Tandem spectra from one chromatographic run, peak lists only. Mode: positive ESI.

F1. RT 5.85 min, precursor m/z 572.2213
184.0684 -> I=28, 241.2022 -> I=26, 337.2478 -> I=26, 355.2554 -> I=30, 498.2430 -> I=27, 516.1826 -> I=63, 517.1917 -> I=26, 534.1896 -> I=65, 535.1952 -> I=39, 538.2178 -> I=24, 552.2119 -> I=26, 554.2422 -> I=100, 555.2406 -> I=31, 570.2198 -> I=31

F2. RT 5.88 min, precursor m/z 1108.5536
136.0759 -> I=40, 159.0889 -> I=28, 318.1786 -> I=36, 401.1845 -> I=30, 419.1906 -> I=29, 421.3451 -> I=45, 439.3517 -> I=34, 457.3620 -> I=34, 462.2664 -> I=100, 463.2648 -> I=26, 480.2762 -> I=51, 560.2598 -> I=27, 588.2538 -> I=26, 615.3823 -> I=28

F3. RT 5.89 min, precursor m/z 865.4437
181.0976 -> I=24, 241.0826 -> I=17, 256.1288 -> I=31, 280.1652 -> I=16, 295.1393 -> I=31, 337.2513 -> I=33, 436.2165 -> I=64, 454.2261 -> I=19, 462.2655 -> I=28, 535.2843 -> I=100, 536.2896 -> I=40, 538.2761 -> I=20, 554.2457 -> I=23, 610.3096 -> I=20

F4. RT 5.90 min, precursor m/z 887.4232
120.0794 -> I=15, 129.1026 -> I=11, 136.0761 -> I=10, 227.1773 -> I=8, 278.1138 -> I=7, 323.1670 -> I=8, 337.2451 -> I=9, 356.1537 -> I=8, 462.2637 -> I=17, 480.2758 -> I=8, 554.2421 -> I=9, 740.3649 -> I=15, 741.3480 -> I=7, 887.4221 -> I=100

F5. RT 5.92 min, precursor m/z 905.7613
129.1006 -> I=70, 136.0765 -> I=49, 175.1174 -> I=34, 200.1378 -> I=41, 226.1163 -> I=40, 228.1317 -> I=69, 229.1517 -> I=49, 271.1761 -> I=39, 300.1739 -> I=41, 338.2529 -> I=35, 354.1731 -> I=37, 462.2618 -> I=100, 554.2420 -> I=45, 756.4282 -> I=81

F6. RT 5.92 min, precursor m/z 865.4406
120.0806 -> I=33, 129.1015 -> I=54, 212.0974 -> I=33, 256.1278 -> I=32, 280.1671 -> I=37, 295.1388 -> I=29, 298.1768 -> I=28, 313.1569 -> I=34, 337.2544 -> I=51, 436.2177 -> I=100, 437.2231 -> I=32, 462.2645 -> I=54, 535.2869 -> I=64, 554.2437 -> I=31

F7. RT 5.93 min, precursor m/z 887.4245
129.1002 -> I=19, 143.1168 -> I=15, 171.0809 -> I=14, 183.1507 -> I=15, 201.1155 -> I=14, 217.1409 -> I=15, 337.2492 -> I=17, 462.2691 -> I=24, 480.2757 -> I=32, 554.2397 -> I=18, 650.3568 -> I=14, 726.3325 -> I=14, 752.3991 -> I=18, 887.4233 -> I=100

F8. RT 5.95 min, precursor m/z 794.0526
120.0808 -> I=43, 173.1274 -> I=96, 201.1236 -> I=100, 215.1338 -> I=41, 219.0767 -> I=62, 247.0683 -> I=40, 316.1481 -> I=40, 370.2022 -> I=32, 462.2633 -> I=73, 473.2759 -> I=35, 480.2859 -> I=60, 500.2114 -> I=41, 554.2528 -> I=42, 768.3765 -> I=35

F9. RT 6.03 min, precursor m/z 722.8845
120.0794 -> I=19, 129.1014 -> I=39, 141.0995 -> I=32, 169.0575 -> I=20, 169.0954 -> I=22, 187.0704 -> I=50, 226.1178 -> I=30, 229.1196 -> I=20, 260.1970 -> I=21, 282.1861 -> I=21, 377.1368 -> I=22, 397.2134 -> I=33, 573.3105 -> I=100, 573.8158 -> I=29

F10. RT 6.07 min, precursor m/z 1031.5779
147.1156 -> I=14, 159.0888 -> I=16, 326.1703 -> I=10, 337.2498 -> I=23, 344.1898 -> I=11, 354.1755 -> I=11, 462.2656 -> I=100, 463.2736 -> I=40, 464.2695 -> I=18, 480.2756 -> I=44, 481.2752 -> I=24, 498.2893 -> I=19, 499.3026 -> I=14, 538.2840 -> I=16

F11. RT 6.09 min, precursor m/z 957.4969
141.0190 -> I=22, 147.0677 -> I=18, 163.0588 -> I=17, 226.1162 -> I=19, 354.1821 -> I=18, 398.3150 -> I=17, 401.1643 -> I=16, 437.3372 -> I=82, 438.3420 -> I=48, 439.3519 -> I=20, 455.3515 -> I=100, 462.2694 -> I=17, 480.2756 -> I=16, 613.3703 -> I=42

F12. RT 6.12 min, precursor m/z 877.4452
110.0708 -> I=28, 129.1021 -> I=55, 241.0823 -> I=35, 302.1321 -> I=31, 330.1281 -> I=87, 331.1326 -> I=27, 401.1657 -> I=100, 462.2646 -> I=27, 500.2325 -> I=31, 554.2351 -> I=31, 587.2583 -> I=27, 654.8138 -> I=28, 690.3393 -> I=29, 747.8639 -> I=39

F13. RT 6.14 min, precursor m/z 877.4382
120.0819 -> I=36, 129.1047 -> I=32, 136.0769 -> I=35, 159.0878 -> I=28, 201.1223 -> I=35, 285.1550 -> I=47, 330.1277 -> I=100, 401.1624 -> I=73, 439.1794 -> I=30, 462.2572 -> I=53, 485.2738 -> I=30, 576.8345 -> I=33, 716.3152 -> I=28, 747.8713 -> I=31

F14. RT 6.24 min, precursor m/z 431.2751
105.0711 -> I=17, 115.0988 -> I=12, 125.1035 -> I=13, 129.0678 -> I=13, 135.1129 -> I=17, 145.1059 -> I=13, 159.1175 -> I=19, 201.0168 -> I=12, 242.1241 -> I=12, 275.1797 -> I=13, 355.2600 -> I=20, 399.3110 -> I=13, 429.2804 -> I=13, 431.2791 -> I=100

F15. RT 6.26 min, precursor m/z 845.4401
101.0693 -> I=54, 110.0713 -> I=53, 120.0792 -> I=43, 129.1021 -> I=63, 201.1255 -> I=45, 212.1036 -> I=46, 213.1618 -> I=42, 215.1370 -> I=56, 219.1329 -> I=100, 227.1718 -> I=54, 242.1511 -> I=50, 249.1255 -> I=60, 554.2601 -> I=46, 713.3716 -> I=51

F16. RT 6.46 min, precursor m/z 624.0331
393.9680 -> I=3, 455.9862 -> I=3, 475.9913 -> I=3, 477.9876 -> I=5, 540.0050 -> I=14, 558.0134 -> I=4, 622.0286 -> I=100, 624.0308 -> I=3

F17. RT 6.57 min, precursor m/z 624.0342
393.9673 -> I=3, 413.9752 -> I=2, 475.9912 -> I=3, 477.9878 -> I=5, 540.0052 -> I=13, 558.0143 -> I=4, 622.0277 -> I=100, 624.0312 -> I=3

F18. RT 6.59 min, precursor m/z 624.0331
393.9709 -> I=3, 413.9747 -> I=2, 455.9847 -> I=3, 475.9915 -> I=3, 477.9878 -> I=5, 540.0062 -> I=11, 541.0078 -> I=2, 558.0135 -> I=5, 622.0291 -> I=100, 624.0310 -> I=3

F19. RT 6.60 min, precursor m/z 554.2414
120.0796 -> I=10, 160.0460 -> I=13, 184.0711 -> I=10, 195.1363 -> I=10, 475.3354 -> I=13, 476.3532 -> I=9, 511.3101 -> I=13, 518.2114 -> I=26, 536.2356 -> I=27, 537.2355 -> I=10, 538.2558 -> I=16, 551.3431 -> I=9, 552.3417 -> I=11, 554.2433 -> I=100

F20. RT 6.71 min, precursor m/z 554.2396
122.0218 -> I=12, 124.9989 -> I=14, 145.0270 -> I=26, 177.0518 -> I=14, 184.0719 -> I=15, 201.1224 -> I=14, 497.2085 -> I=14, 511.3014 -> I=17, 520.1982 -> I=14, 529.3255 -> I=14, 536.2304 -> I=18, 538.2543 -> I=30, 543.7590 -> I=12, 554.2463 -> I=100

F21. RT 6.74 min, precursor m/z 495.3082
143.0818 -> I=16, 157.1010 -> I=12, 171.1150 -> I=13, 173.1329 -> I=14, 179.0714 -> I=11, 185.1304 -> I=17, 199.1472 -> I=19, 208.0582 -> I=17, 227.1394 -> I=13, 337.2499 -> I=14, 462.2707 -> I=25, 463.2816 -> I=12, 480.2718 -> I=12, 495.3069 -> I=100

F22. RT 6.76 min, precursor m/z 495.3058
150.1364 -> I=10, 157.1031 -> I=10, 175.1449 -> I=12, 184.0729 -> I=10, 185.1336 -> I=17, 211.1443 -> I=12, 213.1639 -> I=11, 233.1902 -> I=11, 253.2015 -> I=10, 293.2261 -> I=13, 337.2476 -> I=13, 353.0770 -> I=10, 355.2665 -> I=11, 495.3040 -> I=100

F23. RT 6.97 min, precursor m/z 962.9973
110.0709 -> I=38, 120.0800 -> I=37, 129.1008 -> I=100, 173.1250 -> I=42, 215.1409 -> I=40, 217.1943 -> I=34, 244.0874 -> I=45, 405.3493 -> I=46, 419.1187 -> I=36, 423.3567 -> I=81, 441.3692 -> I=76, 442.3655 -> I=37, 507.1405 -> I=77, 733.8281 -> I=34

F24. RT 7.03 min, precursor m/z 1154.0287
120.0796 -> I=70, 129.1033 -> I=53, 136.0763 -> I=44, 141.0617 -> I=35, 217.0879 -> I=43, 226.1154 -> I=39, 229.0791 -> I=37, 244.0916 -> I=100, 245.0916 -> I=38, 246.1058 -> I=40, 287.0994 -> I=35, 357.1357 -> I=49, 358.1304 -> I=36, 470.2191 -> I=62

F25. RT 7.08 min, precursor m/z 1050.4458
120.0785 -> I=44, 199.1058 -> I=31, 227.1024 -> I=36, 229.0813 -> I=60, 231.0925 -> I=32, 235.1048 -> I=32, 242.1478 -> I=32, 244.0928 -> I=100, 246.1072 -> I=49, 328.1496 -> I=32, 357.1362 -> I=51, 357.1745 -> I=69, 358.1333 -> I=36, 581.2744 -> I=42

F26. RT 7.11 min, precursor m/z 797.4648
141.0180 -> I=36, 159.0275 -> I=18, 163.0606 -> I=19, 163.1468 -> I=18, 173.1288 -> I=17, 177.0369 -> I=17, 177.1614 -> I=18, 203.1789 -> I=28, 233.1890 -> I=24, 423.3602 -> I=100, 424.3654 -> I=20, 441.3683 -> I=61, 442.3723 -> I=20, 599.3910 -> I=21

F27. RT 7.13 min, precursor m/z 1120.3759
120.0789 -> I=73, 129.1037 -> I=27, 133.0617 -> I=23, 136.0780 -> I=27, 199.1036 -> I=35, 227.1020 -> I=32, 229.0792 -> I=44, 235.1040 -> I=28, 244.0924 -> I=100, 246.1061 -> I=22, 357.1405 -> I=56, 374.1688 -> I=23, 470.2233 -> I=29, 709.3392 -> I=26

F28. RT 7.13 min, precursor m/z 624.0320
393.9681 -> I=2, 455.9857 -> I=3, 475.9934 -> I=3, 477.9887 -> I=5, 540.0054 -> I=14, 541.0063 -> I=2, 558.0161 -> I=4, 622.0292 -> I=100, 624.0367 -> I=2

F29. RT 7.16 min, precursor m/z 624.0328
331.9522 -> I=2, 393.9698 -> I=3, 413.9759 -> I=2, 415.9713 -> I=2, 455.9871 -> I=3, 475.9907 -> I=3, 477.9873 -> I=5, 540.0054 -> I=13, 541.0037 -> I=2, 558.0148 -> I=4, 622.0289 -> I=100, 624.0320 -> I=3

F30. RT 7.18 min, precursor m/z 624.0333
393.9704 -> I=3, 455.9875 -> I=2, 475.9937 -> I=4, 477.9879 -> I=5, 540.0055 -> I=13, 558.0153 -> I=5, 622.0287 -> I=100, 624.0325 -> I=2

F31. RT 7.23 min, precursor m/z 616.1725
129.0984 -> I=8, 162.0243 -> I=7, 313.1513 -> I=12, 315.1641 -> I=6, 325.1519 -> I=14, 490.2261 -> I=6, 498.1591 -> I=8, 520.2305 -> I=6, 538.2584 -> I=6, 556.2157 -> I=6, 557.1630 -> I=38, 558.1655 -> I=13, 614.1891 -> I=8, 616.1740 -> I=100

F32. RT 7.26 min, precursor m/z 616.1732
129.1018 -> I=5, 260.1204 -> I=5, 313.1550 -> I=8, 367.3087 -> I=6, 395.2398 -> I=5, 498.1489 -> I=11, 511.0983 -> I=4, 538.2230 -> I=6, 555.1619 -> I=5, 557.1628 -> I=29, 558.1705 -> I=19, 614.1653 -> I=6, 614.3945 -> I=4, 616.1732 -> I=100

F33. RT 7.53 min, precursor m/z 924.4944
120.0794 -> I=23, 127.0370 -> I=21, 129.1034 -> I=36, 141.0155 -> I=23, 145.0497 -> I=39, 159.0929 -> I=30, 163.0588 -> I=25, 163.1459 -> I=22, 203.1745 -> I=30, 217.1954 -> I=21, 405.3476 -> I=35, 423.3593 -> I=100, 424.3631 -> I=39, 599.3864 -> I=21

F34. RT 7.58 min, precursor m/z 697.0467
129.1009 -> I=28, 171.1135 -> I=32, 215.1389 -> I=36, 242.1493 -> I=84, 243.1337 -> I=55, 293.1077 -> I=35, 302.1361 -> I=40, 385.1955 -> I=29, 488.2541 -> I=75, 489.2480 -> I=77, 559.2899 -> I=100, 561.2930 -> I=29, 672.3735 -> I=33, 673.3804 -> I=32

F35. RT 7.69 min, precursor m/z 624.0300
393.9687 -> I=3, 413.9777 -> I=2, 415.9704 -> I=3, 455.9862 -> I=3, 475.9926 -> I=4, 477.9883 -> I=6, 540.0063 -> I=13, 541.0048 -> I=2, 558.0145 -> I=5, 622.0287 -> I=100, 624.0352 -> I=2

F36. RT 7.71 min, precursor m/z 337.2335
105.0700 -> I=10, 109.1024 -> I=8, 130.9983 -> I=7, 167.0378 -> I=7, 189.1706 -> I=8, 191.1275 -> I=7, 210.0555 -> I=7, 218.9747 -> I=7, 255.1419 -> I=7, 272.1619 -> I=7, 295.2026 -> I=7, 310.0964 -> I=7, 335.2176 -> I=17, 337.2349 -> I=100

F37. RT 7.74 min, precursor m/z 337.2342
119.0198 -> I=9, 127.0566 -> I=10, 149.9364 -> I=9, 167.1124 -> I=9, 174.0995 -> I=9, 176.0876 -> I=8, 191.1878 -> I=9, 201.1212 -> I=10, 236.1597 -> I=10, 252.1259 -> I=9, 255.1292 -> I=9, 282.1209 -> I=9, 318.1775 -> I=11, 337.2326 -> I=100

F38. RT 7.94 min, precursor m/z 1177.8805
339.2656 -> I=7, 340.2694 -> I=2, 357.2778 -> I=100, 358.2798 -> I=27, 359.2850 -> I=2, 375.2872 -> I=19, 376.2912 -> I=5, 767.5812 -> I=3, 785.5882 -> I=14, 786.5891 -> I=7, 787.5984 -> I=2

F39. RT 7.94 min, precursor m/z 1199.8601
413.2634 -> I=4, 415.2802 -> I=100, 416.2839 -> I=25, 417.2841 -> I=5, 433.2908 -> I=11, 434.2928 -> I=3, 807.5693 -> I=15, 808.5737 -> I=9

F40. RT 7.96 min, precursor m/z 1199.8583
413.2661 -> I=3, 415.2805 -> I=100, 416.2831 -> I=28, 417.2862 -> I=5, 433.2907 -> I=10, 807.5726 -> I=15, 808.5721 -> I=9, 809.5715 -> I=3

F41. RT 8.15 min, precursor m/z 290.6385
104.1053 -> I=31, 118.9196 -> I=18, 124.9998 -> I=31, 136.9296 -> I=22, 154.9433 -> I=25, 162.9425 -> I=22, 178.9862 -> I=13, 180.0609 -> I=13, 180.9558 -> I=16, 184.0714 -> I=100, 192.9559 -> I=26, 198.9614 -> I=17, 236.9888 -> I=16, 275.1050 -> I=14

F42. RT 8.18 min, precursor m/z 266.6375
104.1070 -> I=71, 118.9198 -> I=76, 124.9969 -> I=56, 131.0016 -> I=31, 136.9312 -> I=79, 162.9463 -> I=53, 174.9426 -> I=25, 180.9583 -> I=67, 181.9646 -> I=29, 184.0728 -> I=100, 192.9532 -> I=54, 198.9647 -> I=50, 208.0086 -> I=25, 210.9681 -> I=30

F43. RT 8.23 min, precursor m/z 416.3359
119.0825 -> I=12, 133.0710 -> I=8, 135.1159 -> I=13, 144.1032 -> I=12, 145.0497 -> I=19, 145.1092 -> I=11, 147.1144 -> I=11, 179.1060 -> I=11, 237.2205 -> I=15, 333.1205 -> I=9, 339.2446 -> I=16, 357.2814 -> I=9, 399.2658 -> I=10, 416.3350 -> I=100

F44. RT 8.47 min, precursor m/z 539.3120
104.1065 -> I=33, 146.9808 -> I=23, 184.0720 -> I=9, 240.0988 -> I=6, 337.2038 -> I=4, 337.2724 -> I=18, 439.2211 -> I=4, 455.1819 -> I=3, 473.1965 -> I=5, 483.2466 -> I=100, 484.2512 -> I=9, 499.2031 -> I=3, 502.3255 -> I=10, 539.3103 -> I=4

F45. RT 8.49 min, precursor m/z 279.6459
104.1062 -> I=26, 112.9902 -> I=28, 118.9211 -> I=21, 124.9992 -> I=21, 136.9303 -> I=47, 154.9404 -> I=16, 162.9455 -> I=33, 166.0626 -> I=10, 180.9562 -> I=29, 184.0720 -> I=100, 192.9570 -> I=17, 198.9640 -> I=9, 210.9657 -> I=18, 240.0965 -> I=16

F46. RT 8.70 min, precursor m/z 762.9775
104.1070 -> I=100, 105.1096 -> I=10, 184.0722 -> I=22, 313.2734 -> I=12, 459.2467 -> I=40, 460.2514 -> I=8, 478.3249 -> I=23, 485.7751 -> I=15, 496.3373 -> I=16, 515.3108 -> I=38, 515.8148 -> I=32, 518.3190 -> I=39, 519.3223 -> I=10, 762.9778 -> I=21

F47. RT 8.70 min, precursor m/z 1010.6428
104.1071 -> I=31, 184.0734 -> I=4, 459.2468 -> I=37, 460.2512 -> I=7, 496.3366 -> I=6, 510.3528 -> I=3, 515.3124 -> I=5, 515.8101 -> I=2, 518.3209 -> I=100, 519.3240 -> I=19, 762.9829 -> I=4, 763.4844 -> I=4, 1010.6400 -> I=5

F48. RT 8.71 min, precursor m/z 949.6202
104.1071 -> I=9, 105.1108 -> I=3, 110.0721 -> I=2, 184.0734 -> I=24, 185.0733 -> I=2, 247.0950 -> I=2, 459.2477 -> I=3, 478.3283 -> I=8, 496.3384 -> I=100, 497.3409 -> I=27, 498.3486 -> I=5, 518.3214 -> I=8

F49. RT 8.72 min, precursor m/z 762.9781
104.1064 -> I=100, 105.1095 -> I=9, 184.0714 -> I=23, 313.2697 -> I=14, 459.2440 -> I=57, 460.2449 -> I=10, 478.3261 -> I=20, 485.7713 -> I=16, 496.3386 -> I=19, 515.3134 -> I=39, 515.8156 -> I=37, 518.3187 -> I=47, 519.3268 -> I=12, 762.9835 -> I=28

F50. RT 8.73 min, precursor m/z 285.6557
104.1079 -> I=55, 112.9906 -> I=37, 118.9214 -> I=23, 124.9997 -> I=26, 135.9213 -> I=18, 136.9312 -> I=86, 154.9388 -> I=25, 162.9463 -> I=54, 180.9547 -> I=30, 184.0718 -> I=100, 192.9581 -> I=31, 198.9655 -> I=29, 210.9682 -> I=43, 228.9813 -> I=23

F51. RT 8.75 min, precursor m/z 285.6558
104.1052 -> I=35, 112.9929 -> I=29, 118.9201 -> I=15, 124.9990 -> I=14, 136.9297 -> I=37, 154.9433 -> I=18, 162.9470 -> I=43, 163.9501 -> I=12, 180.9580 -> I=24, 184.0721 -> I=100, 192.9560 -> I=25, 210.9654 -> I=14, 228.9748 -> I=13, 240.0997 -> I=12

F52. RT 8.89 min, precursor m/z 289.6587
124.9999 -> I=20, 136.9311 -> I=29, 154.9370 -> I=23, 162.9438 -> I=35, 170.9157 -> I=17, 184.0728 -> I=100, 192.9542 -> I=18, 206.9207 -> I=21, 237.9896 -> I=18, 240.1008 -> I=25, 252.9552 -> I=18, 256.0022 -> I=21, 258.0423 -> I=18, 259.0066 -> I=20

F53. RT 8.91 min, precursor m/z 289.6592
104.1098 -> I=21, 124.9975 -> I=25, 135.1177 -> I=38, 136.9290 -> I=37, 140.9870 -> I=20, 162.9440 -> I=21, 184.0729 -> I=100, 196.9308 -> I=20, 206.9202 -> I=22, 209.9287 -> I=21, 215.9490 -> I=21, 237.9891 -> I=29, 255.9935 -> I=18, 256.0219 -> I=33

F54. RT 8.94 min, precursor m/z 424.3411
121.1002 -> I=10, 135.1161 -> I=9, 137.1322 -> I=9, 145.0997 -> I=17, 170.9922 -> I=12, 175.1471 -> I=16, 184.0702 -> I=18, 240.0974 -> I=13, 317.1748 -> I=23, 318.1776 -> I=11, 333.1726 -> I=13, 335.1863 -> I=18, 365.2614 -> I=10, 424.3408 -> I=100

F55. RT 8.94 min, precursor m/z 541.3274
104.1069 -> I=23, 146.9807 -> I=19, 184.0730 -> I=10, 321.2077 -> I=3, 339.2889 -> I=20, 372.1896 -> I=3, 441.2392 -> I=5, 475.2110 -> I=4, 483.2460 -> I=6, 485.2622 -> I=100, 486.2660 -> I=13, 504.3380 -> I=3, 512.2894 -> I=2, 539.3132 -> I=7

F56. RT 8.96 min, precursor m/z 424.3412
112.9876 -> I=11, 136.9312 -> I=12, 144.1010 -> I=24, 158.0362 -> I=12, 184.0698 -> I=22, 192.9545 -> I=11, 317.1761 -> I=17, 318.1845 -> I=16, 321.2033 -> I=11, 333.1697 -> I=21, 335.1875 -> I=29, 351.1835 -> I=11, 353.1979 -> I=12, 424.3388 -> I=100

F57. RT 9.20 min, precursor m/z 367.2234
72.9194 -> I=38, 129.0655 -> I=40, 133.0998 -> I=54, 136.1118 -> I=52, 146.0963 -> I=44, 173.1319 -> I=49, 186.1261 -> I=45, 197.1333 -> I=35, 214.1568 -> I=38, 309.2383 -> I=45, 347.2534 -> I=61, 348.2497 -> I=45, 365.2699 -> I=100, 367.2184 -> I=58

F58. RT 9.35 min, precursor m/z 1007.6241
184.0732 -> I=18, 216.0631 -> I=8, 310.3077 -> I=10, 341.3034 -> I=83, 342.3062 -> I=21, 343.3093 -> I=5, 421.2706 -> I=8, 464.3114 -> I=24, 465.3132 -> I=6, 482.3213 -> I=100, 483.3222 -> I=19, 508.3065 -> I=6, 524.3679 -> I=13, 526.2973 -> I=11

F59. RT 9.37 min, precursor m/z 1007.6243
104.1069 -> I=14, 184.0742 -> I=21, 341.3022 -> I=84, 342.3086 -> I=22, 421.2706 -> I=8, 464.3132 -> I=19, 465.3165 -> I=9, 482.3210 -> I=94, 483.3248 -> I=22, 524.3694 -> I=100, 525.3756 -> I=29, 526.3052 -> I=11, 526.3727 -> I=11, 546.3535 -> I=18

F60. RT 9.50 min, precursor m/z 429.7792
112.9892 -> I=23, 124.9986 -> I=20, 162.9415 -> I=17, 184.0720 -> I=100, 192.9606 -> I=27, 210.9647 -> I=28, 215.0636 -> I=18, 222.0186 -> I=23, 267.9983 -> I=18, 308.9504 -> I=18, 335.1886 -> I=70, 336.1897 -> I=25, 341.2388 -> I=19, 353.1944 -> I=60

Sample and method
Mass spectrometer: maXis
Preparation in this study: Aqueous and organic extraction fractions; LC-MS on a Bruker maXis QTOF.
Run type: pooled QC
Data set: Mouse dataset
Tags: Mouse
Repository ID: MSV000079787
